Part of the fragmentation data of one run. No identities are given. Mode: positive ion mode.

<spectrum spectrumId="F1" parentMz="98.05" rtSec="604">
<mz_array>81.0453 81.0703 83.0610 98.0479</mz_array>
<intensity_array>0.762 0.031 0.027 1.000</intensity_array>
</spectrum>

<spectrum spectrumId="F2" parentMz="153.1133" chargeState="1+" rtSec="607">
<mz_array>85.0765 95.0609 97.0651 107.0860 110.0716 111.0799 111.0920 112.0872 136.0868 153.1134</mz_array>
<intensity_array>0.070 0.162 0.033 0.036 0.133 0.057 0.183 1.000 0.285 0.521</intensity_array>
</spectrum>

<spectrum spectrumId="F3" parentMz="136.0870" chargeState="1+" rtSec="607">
<mz_array>83.0609 91.0545 93.0450 95.0609 96.0686 107.0610 109.0763 119.0604 121.1013 136.0869</mz_array>
<intensity_array>0.019 0.022 0.023 0.355 0.231 0.020 0.282 0.050 0.021 1.000</intensity_array>
</spectrum>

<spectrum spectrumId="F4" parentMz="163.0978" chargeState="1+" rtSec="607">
<mz_array>81.0453 82.0530 95.0608 105.0340 122.0715 123.0792 136.0868 140.0816 146.0713 163.0978</mz_array>
<intensity_array>0.326 0.195 0.107 0.073 0.508 0.376 0.177 0.062 0.079 1.000</intensity_array>
</spectrum>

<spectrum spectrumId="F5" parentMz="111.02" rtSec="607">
<mz_array>88.0047 94.0655 96.0560 96.0686 97.0099</mz_array>
<intensity_array>1.000 0.094 0.038 0.044 0.302</intensity_array>
</spectrum>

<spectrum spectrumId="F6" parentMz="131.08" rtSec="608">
<mz_array>85.0767 88.0048 89.9404 97.0099 107.9508 114.0424 115.9644 116.9721 121.9667</mz_array>
<intensity_array>0.204 1.000 0.211 0.329 0.070 0.052 0.260 0.044 0.032</intensity_array>
</spectrum>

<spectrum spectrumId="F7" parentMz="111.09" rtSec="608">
<mz_array>83.0608 84.0815 88.0048 94.0656 96.0560 96.0686 97.0100 111.0920</mz_array>
<intensity_array>0.010 0.008 0.241 0.040 0.014 0.009 0.105 1.000</intensity_array>
</spectrum>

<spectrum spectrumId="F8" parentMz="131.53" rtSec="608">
<mz_array>85.0765 86.0971 88.0048 97.0100 100.0140 115.9643 116.9722 121.9665</mz_array>
<intensity_array>0.049 0.041 1.000 0.396 0.034 0.255 0.058 0.261</intensity_array>
</spectrum>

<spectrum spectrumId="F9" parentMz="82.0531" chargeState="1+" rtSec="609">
<mz_array>81.0453 82.0486 82.0531 82.0657</mz_array>
<intensity_array>0.567 0.323 1.000 0.574</intensity_array>
</spectrum>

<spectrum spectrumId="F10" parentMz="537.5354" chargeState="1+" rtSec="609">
<mz_array>281.2950 282.2789 299.3054</mz_array>
<intensity_array>0.231 1.000 0.114</intensity_array>
</spectrum>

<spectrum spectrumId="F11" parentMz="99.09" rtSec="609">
<mz_array>81.0705 82.0657 88.0048 99.0921</mz_array>
<intensity_array>0.195 1.000 0.074 0.280</intensity_array>
</spectrum>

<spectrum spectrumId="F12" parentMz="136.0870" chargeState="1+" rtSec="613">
<mz_array>83.0611 91.0548 93.0453 95.0609 96.0687 107.0607 108.0892 109.0765 119.0608 136.0869</mz_array>
<intensity_array>0.030 0.023 0.019 0.396 0.273 0.019 0.018 0.279 0.060 1.000</intensity_array>
</spectrum>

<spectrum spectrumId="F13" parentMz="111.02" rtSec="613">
<mz_array>83.0610 88.0047 94.0655 96.0559 97.0099</mz_array>
<intensity_array>0.030 1.000 0.087 0.059 0.311</intensity_array>
</spectrum>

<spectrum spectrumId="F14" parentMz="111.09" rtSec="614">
<mz_array>83.0609 88.0048 94.0656 96.0560 96.0686 97.0100 111.0920</mz_array>
<intensity_array>0.009 0.304 0.033 0.010 0.015 0.116 1.000</intensity_array>
</spectrum>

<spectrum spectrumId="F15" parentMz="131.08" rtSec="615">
<mz_array>85.0765 88.0047 89.9405 97.0100 98.0480 107.9511 115.9644 116.9719</mz_array>
<intensity_array>0.207 1.000 0.149 0.261 0.036 0.043 0.292 0.032</intensity_array>
</spectrum>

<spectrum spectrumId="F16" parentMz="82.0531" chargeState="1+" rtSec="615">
<mz_array>81.0451 82.0485 82.0531 82.0655</mz_array>
<intensity_array>0.364 0.385 1.000 0.456</intensity_array>
</spectrum>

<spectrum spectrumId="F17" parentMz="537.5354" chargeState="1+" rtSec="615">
<mz_array>281.2949 282.2789 299.3056</mz_array>
<intensity_array>0.218 1.000 0.107</intensity_array>
</spectrum>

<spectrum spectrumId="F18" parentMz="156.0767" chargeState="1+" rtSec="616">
<mz_array>97.0765 98.0479 110.0716 111.0927 112.0873 114.0665 139.0739 156.0782</mz_array>
<intensity_array>0.032 0.859 1.000 0.031 0.032 0.199 0.919 0.127</intensity_array>
</spectrum>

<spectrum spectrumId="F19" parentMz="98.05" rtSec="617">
<mz_array>81.0453 89.8633 98.0479</mz_array>
<intensity_array>0.787 0.027 1.000</intensity_array>
</spectrum>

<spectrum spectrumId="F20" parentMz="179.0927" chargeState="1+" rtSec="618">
<mz_array>95.0608 137.0821 179.0926</mz_array>
<intensity_array>0.174 1.000 0.197</intensity_array>
</spectrum>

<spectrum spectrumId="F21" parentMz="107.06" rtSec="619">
<mz_array>80.0501 91.0547 105.0703 107.0606</mz_array>
<intensity_array>0.219 0.312 0.177 1.000</intensity_array>
</spectrum>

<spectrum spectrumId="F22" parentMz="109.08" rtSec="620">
<mz_array>81.0704 82.0656 92.0498 109.0763</mz_array>
<intensity_array>0.159 0.087 0.025 1.000</intensity_array>
</spectrum>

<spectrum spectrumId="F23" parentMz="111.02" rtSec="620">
<mz_array>88.0047 94.0654 96.0688 97.0100</mz_array>
<intensity_array>1.000 0.080 0.046 0.334</intensity_array>
</spectrum>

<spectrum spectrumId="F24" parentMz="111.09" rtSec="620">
<mz_array>83.0610 84.0813 88.0047 94.0656 96.0562 96.0686 97.0099 111.0919</mz_array>
<intensity_array>0.010 0.013 0.287 0.036 0.011 0.012 0.115 1.000</intensity_array>
</spectrum>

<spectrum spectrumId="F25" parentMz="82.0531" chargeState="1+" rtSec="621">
<mz_array>81.0453 82.0486 82.0531 82.0657</mz_array>
<intensity_array>0.334 0.388 1.000 0.817</intensity_array>
</spectrum>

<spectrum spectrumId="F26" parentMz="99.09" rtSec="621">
<mz_array>81.0705 82.0657 88.0047 99.0921</mz_array>
<intensity_array>0.146 1.000 0.068 0.261</intensity_array>
</spectrum>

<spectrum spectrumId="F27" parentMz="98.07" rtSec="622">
<mz_array>81.0453 81.0705 98.0717</mz_array>
<intensity_array>0.194 0.013 1.000</intensity_array>
</spectrum>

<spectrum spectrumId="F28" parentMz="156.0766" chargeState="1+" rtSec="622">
<mz_array>97.0762 98.0479 98.0974 110.0716 114.0666 139.0741 156.0780</mz_array>
<intensity_array>0.031 0.868 0.040 0.965 0.265 1.000 0.061</intensity_array>
</spectrum>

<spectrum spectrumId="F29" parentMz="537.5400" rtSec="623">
<mz_array>281.2950 282.2789 299.3045</mz_array>
<intensity_array>0.256 1.000 0.105</intensity_array>
</spectrum>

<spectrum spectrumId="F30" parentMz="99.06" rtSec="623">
<mz_array>81.0704 82.0657 88.0047</mz_array>
<intensity_array>0.163 1.000 0.052</intensity_array>
</spectrum>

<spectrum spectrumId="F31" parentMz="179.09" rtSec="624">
<mz_array>95.0608 120.0558 137.0822 161.0824 179.0927</mz_array>
<intensity_array>0.173 0.030 1.000 0.033 0.179</intensity_array>
</spectrum>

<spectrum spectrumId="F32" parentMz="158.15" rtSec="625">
<mz_array>87.0557 88.1127 98.0716 102.0916 158.1539</mz_array>
<intensity_array>0.323 0.022 0.012 0.260 1.000</intensity_array>
</spectrum>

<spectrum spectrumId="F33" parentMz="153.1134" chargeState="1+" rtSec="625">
<mz_array>85.0767 93.0703 95.0608 97.0653 110.0716 111.0803 111.0920 112.0872 136.0868 153.1134</mz_array>
<intensity_array>0.083 0.044 0.161 0.050 0.119 0.061 0.163 1.000 0.278 0.472</intensity_array>
</spectrum>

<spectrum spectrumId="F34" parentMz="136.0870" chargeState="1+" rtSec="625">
<mz_array>83.0610 91.0548 94.0484 95.0609 96.0450 96.0686 107.0608 109.0763 119.0605 136.0869</mz_array>
<intensity_array>0.024 0.013 0.013 0.363 0.016 0.188 0.017 0.277 0.062 1.000</intensity_array>
</spectrum>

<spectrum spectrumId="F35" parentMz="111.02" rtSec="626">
<mz_array>88.0047 94.0655 96.0560 96.0689 97.0099</mz_array>
<intensity_array>1.000 0.080 0.035 0.040 0.353</intensity_array>
</spectrum>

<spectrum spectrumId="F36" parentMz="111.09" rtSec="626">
<mz_array>83.0609 88.0048 94.0656 96.0562 96.0688 97.0100 111.0920</mz_array>
<intensity_array>0.012 0.363 0.034 0.018 0.018 0.106 1.000</intensity_array>
</spectrum>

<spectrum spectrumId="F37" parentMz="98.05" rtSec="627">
<mz_array>81.0453 83.0613 87.0045 98.0479</mz_array>
<intensity_array>0.715 0.023 0.046 1.000</intensity_array>
</spectrum>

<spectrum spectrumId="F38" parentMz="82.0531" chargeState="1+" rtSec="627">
<mz_array>81.0452 82.0486 82.0531 82.0656</mz_array>
<intensity_array>0.279 0.338 1.000 0.504</intensity_array>
</spectrum>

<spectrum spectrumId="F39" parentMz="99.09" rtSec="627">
<mz_array>81.0705 82.0657 88.0048 97.0101 99.0921</mz_array>
<intensity_array>0.121 1.000 0.069 0.041 0.272</intensity_array>
</spectrum>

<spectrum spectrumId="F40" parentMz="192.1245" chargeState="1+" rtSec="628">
<mz_array>110.0714 112.0874 119.0492 134.0715 136.0866 149.0815 151.0977 152.1051 175.0975 192.1241</mz_array>
<intensity_array>0.459 0.202 0.258 0.191 0.076 0.100 0.459 0.088 0.312 1.000</intensity_array>
</spectrum>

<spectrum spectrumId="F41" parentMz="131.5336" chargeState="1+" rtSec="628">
<mz_array>85.0764 86.0970 88.0048 89.9404 97.0098 115.9643 116.9721 121.9664</mz_array>
<intensity_array>0.109 0.047 1.000 0.037 0.360 0.263 0.054 0.216</intensity_array>
</spectrum>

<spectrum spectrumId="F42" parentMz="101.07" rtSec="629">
<mz_array>83.0497 84.0688 84.0814 84.0893 101.0714</mz_array>
<intensity_array>0.367 0.140 0.227 0.038 1.000</intensity_array>
</spectrum>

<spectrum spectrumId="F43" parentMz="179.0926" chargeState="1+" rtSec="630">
<mz_array>95.0608 120.0558 137.0822 179.0926</mz_array>
<intensity_array>0.173 0.032 1.000 0.183</intensity_array>
</spectrum>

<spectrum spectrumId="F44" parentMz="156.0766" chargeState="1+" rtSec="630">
<mz_array>97.0767 98.0479 110.0716 111.0916 114.0666 139.0740 156.0789</mz_array>
<intensity_array>0.050 1.000 0.921 0.036 0.208 0.986 0.048</intensity_array>
</spectrum>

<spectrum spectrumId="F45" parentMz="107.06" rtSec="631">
<mz_array>80.0501 91.0546 105.0704 107.0607</mz_array>
<intensity_array>0.220 0.275 0.132 1.000</intensity_array>
</spectrum>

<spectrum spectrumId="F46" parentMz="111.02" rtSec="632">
<mz_array>88.0047 94.0655 96.0561 96.0687 97.0099</mz_array>
<intensity_array>1.000 0.070 0.032 0.033 0.276</intensity_array>
</spectrum>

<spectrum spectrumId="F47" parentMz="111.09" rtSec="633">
<mz_array>83.0610 88.0048 94.0656 96.0688 97.0100 111.0920</mz_array>
<intensity_array>0.014 0.362 0.032 0.013 0.108 1.000</intensity_array>
</spectrum>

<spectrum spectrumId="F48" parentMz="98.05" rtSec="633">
<mz_array>81.0453 83.0562 98.0479</mz_array>
<intensity_array>0.874 0.031 1.000</intensity_array>
</spectrum>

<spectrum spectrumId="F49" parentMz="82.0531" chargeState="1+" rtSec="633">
<mz_array>81.0452 82.0486 82.0531 82.0656</mz_array>
<intensity_array>0.430 0.301 1.000 0.594</intensity_array>
</spectrum>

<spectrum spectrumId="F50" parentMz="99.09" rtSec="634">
<mz_array>81.0705 82.0657 88.0049 97.0100 99.0921</mz_array>
<intensity_array>0.133 1.000 0.088 0.033 0.269</intensity_array>
</spectrum>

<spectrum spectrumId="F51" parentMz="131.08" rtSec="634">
<mz_array>85.0765 88.0047 89.9404 97.0099 107.9511 115.9643 116.9720</mz_array>
<intensity_array>0.086 1.000 0.078 0.336 0.042 0.241 0.071</intensity_array>
</spectrum>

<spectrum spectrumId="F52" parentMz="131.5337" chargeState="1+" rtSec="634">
<mz_array>85.0766 88.0048 89.9405 97.0099 115.9642 116.9724 121.9665</mz_array>
<intensity_array>0.070 1.000 0.035 0.290 0.230 0.038 0.175</intensity_array>
</spectrum>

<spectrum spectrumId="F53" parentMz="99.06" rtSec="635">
<mz_array>81.0705 82.0657 88.0048 97.0102</mz_array>
<intensity_array>0.187 1.000 0.099 0.039</intensity_array>
</spectrum>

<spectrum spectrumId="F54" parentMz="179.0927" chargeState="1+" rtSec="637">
<mz_array>95.0609 120.0559 137.0822 179.0927</mz_array>
<intensity_array>0.170 0.037 1.000 0.191</intensity_array>
</spectrum>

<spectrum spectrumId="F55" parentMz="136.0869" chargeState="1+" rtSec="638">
<mz_array>83.0609 94.0480 95.0609 96.0687 108.0897 109.0764 110.9163 119.0609 121.1014 136.0870</mz_array>
<intensity_array>0.016 0.018 0.389 0.212 0.013 0.317 0.013 0.059 0.026 1.000</intensity_array>
</spectrum>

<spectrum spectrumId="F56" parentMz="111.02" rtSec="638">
<mz_array>88.0048 94.0656 96.0561 96.0686 97.0099</mz_array>
<intensity_array>1.000 0.071 0.033 0.034 0.255</intensity_array>
</spectrum>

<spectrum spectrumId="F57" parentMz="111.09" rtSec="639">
<mz_array>88.0047 94.0656 96.0560 97.0099 111.0919</mz_array>
<intensity_array>0.535 0.036 0.017 0.146 1.000</intensity_array>
</spectrum>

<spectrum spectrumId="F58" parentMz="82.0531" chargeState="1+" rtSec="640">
<mz_array>81.0453 82.0486 82.0531 82.0657</mz_array>
<intensity_array>0.477 0.334 1.000 0.501</intensity_array>
</spectrum>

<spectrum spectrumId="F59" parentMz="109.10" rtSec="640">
<mz_array>81.0704 82.0657 109.1014</mz_array>
<intensity_array>0.310 0.165 1.000</intensity_array>
</spectrum>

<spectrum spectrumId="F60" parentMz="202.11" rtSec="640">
<mz_array>114.9566 120.0558 161.0821 179.0931 202.1088</mz_array>
<intensity_array>0.088 0.070 1.000 0.112 0.134</intensity_array>
</spectrum>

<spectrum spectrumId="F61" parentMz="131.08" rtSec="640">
<mz_array>85.0765 88.0047 89.9404 97.0100 107.9508 115.9646 116.9724 121.9663</mz_array>
<intensity_array>0.218 1.000 0.208 0.320 0.062 0.368 0.058 0.041</intensity_array>
</spectrum>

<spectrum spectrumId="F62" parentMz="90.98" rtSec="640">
<mz_array>84.9463 88.0047 89.0024</mz_array>
<intensity_array>0.073 1.000 0.441</intensity_array>
</spectrum>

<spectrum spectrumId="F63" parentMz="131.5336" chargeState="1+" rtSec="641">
<mz_array>85.0765 88.0047 97.0099 115.9642 116.9722 121.9662</mz_array>
<intensity_array>0.048 1.000 0.294 0.288 0.059 0.128</intensity_array>
</spectrum>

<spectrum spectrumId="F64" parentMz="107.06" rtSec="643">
<mz_array>80.0500 91.0547 95.0494 105.0704 107.0606</mz_array>
<intensity_array>0.198 0.423 0.052 0.149 1.000</intensity_array>
</spectrum>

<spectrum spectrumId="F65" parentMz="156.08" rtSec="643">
<mz_array>97.0766 98.0478 98.0968 110.0715 114.0665 136.8758 139.0739 156.0772</mz_array>
<intensity_array>0.037 0.963 0.031 1.000 0.195 0.035 0.909 0.050</intensity_array>
</spectrum>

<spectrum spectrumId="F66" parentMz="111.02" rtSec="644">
<mz_array>88.0047 94.0654 96.0560 97.0099 111.0192</mz_array>
<intensity_array>1.000 0.065 0.031 0.281 0.032</intensity_array>
</spectrum>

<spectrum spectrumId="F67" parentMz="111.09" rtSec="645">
<mz_array>88.0047 94.0656 96.0689 97.0099 111.0919</mz_array>
<intensity_array>0.400 0.032 0.016 0.169 1.000</intensity_array>
</spectrum>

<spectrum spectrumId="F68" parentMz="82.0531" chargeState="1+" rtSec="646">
<mz_array>81.0453 82.0485 82.0531 82.0656</mz_array>
<intensity_array>0.336 0.413 1.000 0.607</intensity_array>
</spectrum>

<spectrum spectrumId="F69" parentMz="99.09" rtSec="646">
<mz_array>81.0705 82.0657 88.0047 97.0097 99.0921</mz_array>
<intensity_array>0.171 1.000 0.104 0.041 0.276</intensity_array>
</spectrum>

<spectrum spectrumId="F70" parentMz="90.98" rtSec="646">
<mz_array>84.9460 88.0047 89.0024</mz_array>
<intensity_array>0.050 1.000 0.313</intensity_array>
</spectrum>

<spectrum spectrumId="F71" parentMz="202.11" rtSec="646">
<mz_array>114.9566 120.0557 161.0821 178.9591 179.0926 202.1089</mz_array>
<intensity_array>0.102 0.062 1.000 0.059 0.102 0.126</intensity_array>
</spectrum>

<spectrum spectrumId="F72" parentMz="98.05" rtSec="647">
<mz_array>81.0452 81.0702 87.0045 98.0478</mz_array>
<intensity_array>0.757 0.038 0.034 1.000</intensity_array>
</spectrum>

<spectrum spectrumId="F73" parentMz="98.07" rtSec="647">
<mz_array>81.0453 87.0046 87.0191 98.0717</mz_array>
<intensity_array>0.212 0.015 0.007 1.000</intensity_array>
</spectrum>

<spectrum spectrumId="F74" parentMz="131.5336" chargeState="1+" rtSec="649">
<mz_array>88.0047 97.0099 115.9642 116.9721 121.9661</mz_array>
<intensity_array>1.000 0.352 0.261 0.066 0.093</intensity_array>
</spectrum>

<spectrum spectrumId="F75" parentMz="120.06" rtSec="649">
<mz_array>82.9795 92.0580 93.0452 105.0704</mz_array>
<intensity_array>0.056 0.335 1.000 0.426</intensity_array>
</spectrum>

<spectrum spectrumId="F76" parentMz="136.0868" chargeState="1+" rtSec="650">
<mz_array>83.0610 91.0547 95.0607 96.0688 109.0764 119.0602 121.1013 136.0869</mz_array>
<intensity_array>0.025 0.023 0.297 0.197 0.248 0.030 0.017 1.000</intensity_array>
</spectrum>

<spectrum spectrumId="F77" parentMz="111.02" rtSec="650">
<mz_array>88.0047 94.0655 97.0100</mz_array>
<intensity_array>1.000 0.050 0.300</intensity_array>
</spectrum>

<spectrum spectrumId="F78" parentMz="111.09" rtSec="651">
<mz_array>88.0047 94.0655 97.0099 111.0919</mz_array>
<intensity_array>0.555 0.035 0.233 1.000</intensity_array>
</spectrum>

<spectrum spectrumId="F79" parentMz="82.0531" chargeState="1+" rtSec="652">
<mz_array>80.0498 82.0531</mz_array>
<intensity_array>0.044 1.000</intensity_array>
</spectrum>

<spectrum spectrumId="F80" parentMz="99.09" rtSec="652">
<mz_array>81.0704 82.0657 88.0047 97.0099 99.0921</mz_array>
<intensity_array>0.154 1.000 0.116 0.066 0.238</intensity_array>
</spectrum>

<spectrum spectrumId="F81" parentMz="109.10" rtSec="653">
<mz_array>81.0451 81.0705 82.0657 107.0860 109.1015</mz_array>
<intensity_array>0.027 0.289 0.147 0.033 1.000</intensity_array>
</spectrum>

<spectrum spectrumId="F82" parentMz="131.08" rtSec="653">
<mz_array>85.0765 88.0047 89.9403 97.0099 115.9643 116.9722</mz_array>
<intensity_array>0.083 1.000 0.083 0.309 0.309 0.077</intensity_array>
</spectrum>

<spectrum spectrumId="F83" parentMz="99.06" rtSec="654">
<mz_array>81.0704 82.0657 88.0047 97.0100</mz_array>
<intensity_array>0.142 1.000 0.115 0.052</intensity_array>
</spectrum>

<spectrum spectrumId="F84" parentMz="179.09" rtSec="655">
<mz_array>95.0608 120.0560 137.0822 179.0927</mz_array>
<intensity_array>0.155 0.032 1.000 0.175</intensity_array>
</spectrum>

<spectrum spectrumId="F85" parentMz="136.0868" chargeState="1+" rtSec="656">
<mz_array>82.0656 83.0608 91.0547 95.0609 96.0686 107.0608 109.0763 119.0603 121.1013 136.0869</mz_array>
<intensity_array>0.019 0.024 0.026 0.360 0.198 0.020 0.338 0.031 0.030 1.000</intensity_array>
</spectrum>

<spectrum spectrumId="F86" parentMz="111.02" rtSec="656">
<mz_array>88.0048 94.0655 97.0100</mz_array>
<intensity_array>1.000 0.055 0.334</intensity_array>
</spectrum>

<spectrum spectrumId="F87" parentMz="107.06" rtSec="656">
<mz_array>80.0501 91.0546 92.0577 105.0702 107.0607</mz_array>
<intensity_array>0.198 0.301 0.030 0.130 1.000</intensity_array>
</spectrum>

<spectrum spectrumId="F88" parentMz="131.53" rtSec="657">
<mz_array>88.0047 97.0099 115.9643 116.9722 121.9662</mz_array>
<intensity_array>1.000 0.304 0.267 0.056 0.100</intensity_array>
</spectrum>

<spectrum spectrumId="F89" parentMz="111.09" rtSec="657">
<mz_array>88.0047 94.0655 97.0099 111.0919</mz_array>
<intensity_array>0.739 0.028 0.289 1.000</intensity_array>
</spectrum>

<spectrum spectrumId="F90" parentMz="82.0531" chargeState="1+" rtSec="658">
<mz_array>81.0453 82.0485 82.0532 82.0657</mz_array>
<intensity_array>0.443 0.389 1.000 0.643</intensity_array>
</spectrum>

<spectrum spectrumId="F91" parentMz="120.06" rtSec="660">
<mz_array>91.0545 92.0580 93.0452 105.0700</mz_array>
<intensity_array>0.085 0.402 1.000 0.410</intensity_array>
</spectrum>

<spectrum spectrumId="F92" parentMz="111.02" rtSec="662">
<mz_array>88.0047 94.0654 97.0099</mz_array>
<intensity_array>1.000 0.033 0.284</intensity_array>
</spectrum>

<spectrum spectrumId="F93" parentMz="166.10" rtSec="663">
<mz_array>84.0449 115.9642 124.0870 125.0710 125.0822 142.9668 166.0973</mz_array>
<intensity_array>0.034 0.314 1.000 0.054 0.030 0.185 0.494</intensity_array>
</spectrum>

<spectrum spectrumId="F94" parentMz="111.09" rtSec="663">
<mz_array>88.0047 94.0656 97.0099 111.0919</mz_array>
<intensity_array>0.762 0.036 0.302 1.000</intensity_array>
</spectrum>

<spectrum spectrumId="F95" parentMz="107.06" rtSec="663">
<mz_array>80.0501 91.0545 105.0703 107.0608</mz_array>
<intensity_array>0.189 0.363 0.178 1.000</intensity_array>
</spectrum>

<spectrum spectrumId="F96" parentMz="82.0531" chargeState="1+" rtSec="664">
<mz_array>81.0453 82.0486 82.0531 82.0658</mz_array>
<intensity_array>0.390 0.405 1.000 0.569</intensity_array>
</spectrum>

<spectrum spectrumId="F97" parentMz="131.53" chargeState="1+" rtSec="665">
<mz_array>88.0047 97.0099 115.9642 116.9720 121.9663</mz_array>
<intensity_array>1.000 0.361 0.303 0.043 0.055</intensity_array>
</spectrum>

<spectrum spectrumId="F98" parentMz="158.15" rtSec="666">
<mz_array>87.0557 102.0917 158.1538</mz_array>
<intensity_array>0.226 0.252 1.000</intensity_array>
</spectrum>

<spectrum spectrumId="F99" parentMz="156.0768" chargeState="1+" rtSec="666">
<mz_array>98.0478 110.0716 114.0664 139.0739 156.0795</mz_array>
<intensity_array>0.948 1.000 0.181 0.947 0.051</intensity_array>
</spectrum>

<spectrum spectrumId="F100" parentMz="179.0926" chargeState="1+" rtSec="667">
<mz_array>95.0608 137.0821 161.0825 179.0927</mz_array>
<intensity_array>0.169 1.000 0.033 0.191</intensity_array>
</spectrum>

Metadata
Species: Streptomyces albus
MS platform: Q Exactive
Preparation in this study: Grown on ISP2 agar for 6 days; extracted with butanol or methanol; analysed on a Q Exactive.
Medium: ISP2 agar
Extract: methanol
Strain: ATCC 21838
Time: 6 days
Study: Streptomyces albus ATCC 21838
